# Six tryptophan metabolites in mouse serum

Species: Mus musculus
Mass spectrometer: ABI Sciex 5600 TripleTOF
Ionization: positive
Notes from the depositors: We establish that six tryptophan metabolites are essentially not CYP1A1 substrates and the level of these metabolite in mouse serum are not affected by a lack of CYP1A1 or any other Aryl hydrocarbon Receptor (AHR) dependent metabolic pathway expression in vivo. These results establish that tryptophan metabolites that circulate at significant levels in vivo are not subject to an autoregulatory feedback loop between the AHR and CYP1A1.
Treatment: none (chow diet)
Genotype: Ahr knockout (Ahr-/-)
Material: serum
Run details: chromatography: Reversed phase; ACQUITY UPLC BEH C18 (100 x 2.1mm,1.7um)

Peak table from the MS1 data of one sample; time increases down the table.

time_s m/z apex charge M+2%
917 762.5972 5.0e3 1 -
917 822.5972 1.9e3 - -
917 778.5337 1.8e3 1 -
917 341.1791 1.6e3 - -
917 782.3456 1.5e3 - -
920 792.5679 3.4e3 - -
920 812.6121 2.1e3 - -
920 760.5749 2.0e3 1 -
920 813.6257 1.9e3 - -
920 719.5685 1.8e3 - -
920 852.5461 1.5e3 - -
922 536.3709 1.0e4 - -
922 873.5429 1.5e3 - -
927 784.4749 2.1e3 - -
930 865.5312 3.2e3 - -
932 524.3700 2.6e5 1 5
932 546.3520 2.3e4 1 -
932 482.3226 6.5e3 - -
932 290.6483 1.8e3 - -
932 818.5830 1.6e3 - -
935 407.3441 1.8e3 2 -
938 816.5685 1.4e3 - -
940 783.5711 2.9e5 1 -
940 420.7466 2.0e3 2 -
940 811.5274 1.8e3 - -
948 780.5519 5.8e4 1 -
948 794.5666 3.0e3 - -
948 792.5878 2.6e3 - -
948 429.3176 2.0e3 - -
948 811.0279 1.9e3 - -
948 385.2916 1.5e3 - -
951 420.2491 1.5e3 - -
953 550.3854 3.2e3 - -
953 823.5587 2.3e3 - -
956 482.3225 3.6e4 1 -
956 311.1625 4.2e3 2 -
956 943.6047 2.3e3 - -
956 504.3059 2.0e3 - -
958 524.3692 1.4e6 - -
958 525.3730 8.7e5 1 1
958 546.3516 8.6e4 1 7
958 552.3295 1.5e4 2 -
958 531.0122 1.0e4 - -
958 290.6481 6.1e3 2 -
958 522.7038 5.9e3 - -
958 506.3583 5.3e3 - -
958 281.6622 3.3e3 - -
958 291.6468 3.2e3 - -
958 886.6672 1.7e3 - -
958 741.5605 1.5e3 - -
961 822.5593 3.7e3 - -
961 681.4297 3.4e3 2 -
961 812.6210 3.1e3 1 -
961 780.0812 3.0e3 1 -
961 816.6984 2.3e3 - -
961 791.6282 1.8e3 - -
964 792.5775 3.2e3 - -
964 866.5825 2.9e3 - -
964 786.5847 2.4e3 - -
964 793.5568 2.3e3 - -
964 812.5210 1.6e3 - -
964 847.5536 1.4e3 - -
969 403.2837 1.8e3 - -
969 868.5347 1.6e3 - -
971 478.3282 3.9e3 1 -
971 410.7602 2.7e3 - -
971 810.5281 2.1e3 - -
971 772.5618 1.6e3 - -
971 361.1655 1.5e3 - -
974 782.5680 3.5e5 - -
974 303.2318 1.2e4 - -
974 802.5336 6.3e3 - -
974 398.3398 3.6e3 2 -
974 419.7477 3.4e3 2 -
974 790.6787 2.9e3 1 -
974 780.0894 2.2e3 - -
974 812.5411 1.5e3 - -
976 550.3854 5.0e4 1 6
976 572.3682 6.1e3 - -
979 865.5283 2.7e3 - -
979 410.7613 2.5e3 - -
979 795.5688 1.8e3 - -
982 811.0283 2.0e3 1 -
982 800.5798 1.8e3 - -
982 818.5943 1.5e3 - -
984 361.1682 1.7e3 - -
984 904.4731 1.6e3 - -
987 335.1510 2.8e3 - -
987 835.6636 2.4e3 - -
989 804.5500 5.3e4 1 -
989 279.2318 3.5e4 1 -
989 552.3991 2.8e3 - -
989 711.5323 1.7e3 - -
989 796.5745 1.5e3 - -
989 788.5490 1.5e3 - -
992 466.3277 4.0e3 - -
992 383.3671 2.0e3 - -
992 802.0441 1.6e3 - -
995 689.5576 6.4e3 1 -
995 336.2776 2.9e3 2 -
995 771.5707 1.9e3 - -
997 510.3904 8.4e3 - -
997 782.6325 1.9e3 - -
997 420.7481 1.7e3 - -
997 872.5386 1.5e3 - -
1002 783.5708 3.5e5 - -
1002 430.3752 1.6e3 - -
1005 355.2841 1.0e4 - -
1005 650.4369 6.3e3 - -
1005 377.2656 4.3e3 - -
1005 337.2740 3.0e3 - -
1005 822.5537 2.4e3 - -
1010 805.0496 1.9e3 - -
1013 367.1890 6.1e3 1 -
1013 429.3720 3.0e3 - -
1013 812.5306 2.0e3 - -
1013 836.6671 1.7e3 - -
1013 850.5846 1.5e3 - -
1015 487.3596 2.6e3 - -
1015 826.5374 2.1e3 - -
1015 846.5458 1.5e3 1 -
1015 794.0529 1.5e3 - -
1018 443.3332 5.3e3 1 -
1018 399.3075 3.0e3 1 -
1018 731.6039 2.9e3 - -
1018 823.5641 1.5e3 - -
1018 805.6163 1.5e3 - -
1023 680.4818 3.6e3 1 -
1028 538.3851 2.2e4 1 -
1028 790.5578 5.2e3 - -
1031 256.2633 2.3e3 - -
1039 329.2476 1.4e5 1 -
1039 385.1669 6.6e3 1 46
1039 311.2365 6.3e3 1 -
1039 744.5520 4.7e3 - -
1039 815.6322 3.1e3 - -
1039 754.5353 3.1e3 - -
1039 305.2476 1.5e3 - -
1041 770.5684 3.6e3 - -
1041 798.5594 2.2e3 - -
1044 852.5490 2.1e3 1 -
1046 255.2316 3.0e4 1 -
1046 237.2208 2.0e4 1 -
1046 814.6310 6.0e3 - -
1046 352.1777 5.2e3 - -
1046 219.2103 3.1e3 1 -
1046 766.5689 2.8e3 - -
1046 311.1518 2.6e3 - -
1046 745.5555 2.1e3 - -
1046 354.1736 2.1e3 - -
1046 723.5383 1.8e3 1 -
1046 856.5670 1.6e3 1 -
1049 706.5009 2.6e3 1 -
1049 818.5892 2.2e3 - -
1049 846.5460 1.5e3 - -
1054 580.4325 2.8e3 1 -
1057 701.5573 1.1e4 1 -
1057 342.2775 2.4e3 2 -
1059 576.3308 6.3e3 1 -
1062 531.2737 3.1e3 1 -
1062 553.2541 2.7e3 1 -
1070 305.2473 3.0e4 1 -
1070 361.1670 3.1e3 1 36
1070 287.2362 2.5e3 - -
1083 812.5028 2.4e3 1 -
1083 478.3279 2.1e3 1 -
1083 819.5861 1.6e3 - -
1085 791.5241 6.6e3 - -
1090 659.2852 3.2e3 - -
1090 637.3021 2.6e3 - -
1090 774.5623 1.5e3 - -
1093 832.5827 5.8e4 1 15
1093 828.5492 5.5e4 1 25
1093 369.3512 4.6e4 1 4
1093 756.5521 4.0e4 1 -
1093 263.2365 3.4e4 1 -
1093 337.1667 1.5e4 1 41
1093 778.5342 1.3e4 1 -
1093 810.5901 6.7e3 1 -
1093 245.2261 4.4e3 - -
1093 791.5657 3.4e3 - -
1093 822.5588 2.8e3 1 -
1093 818.5798 2.8e3 - -
1093 812.5420 2.7e3 1 -
1093 835.6619 2.4e3 1 -
1093 848.5582 2.3e3 1 -
1093 838.6285 2.2e3 1 -
1093 606.4462 1.8e3 1 -
1093 844.5335 1.7e3 - -
1093 850.5751 1.6e3 1 -
1093 824.5799 1.6e3 1 -
1093 816.5720 1.6e3 - -
1093 814.5561 1.6e3 - -
1093 771.6080 1.5e3 - -
1096 281.2474 5.8e4 1 3
1096 780.5500 4.4e4 1 -
1096 854.5653 1.4e4 1 24
1096 789.6175 1.1e4 - -
1096 826.5363 3.8e3 1 -
1096 890.7630 3.4e3 - -
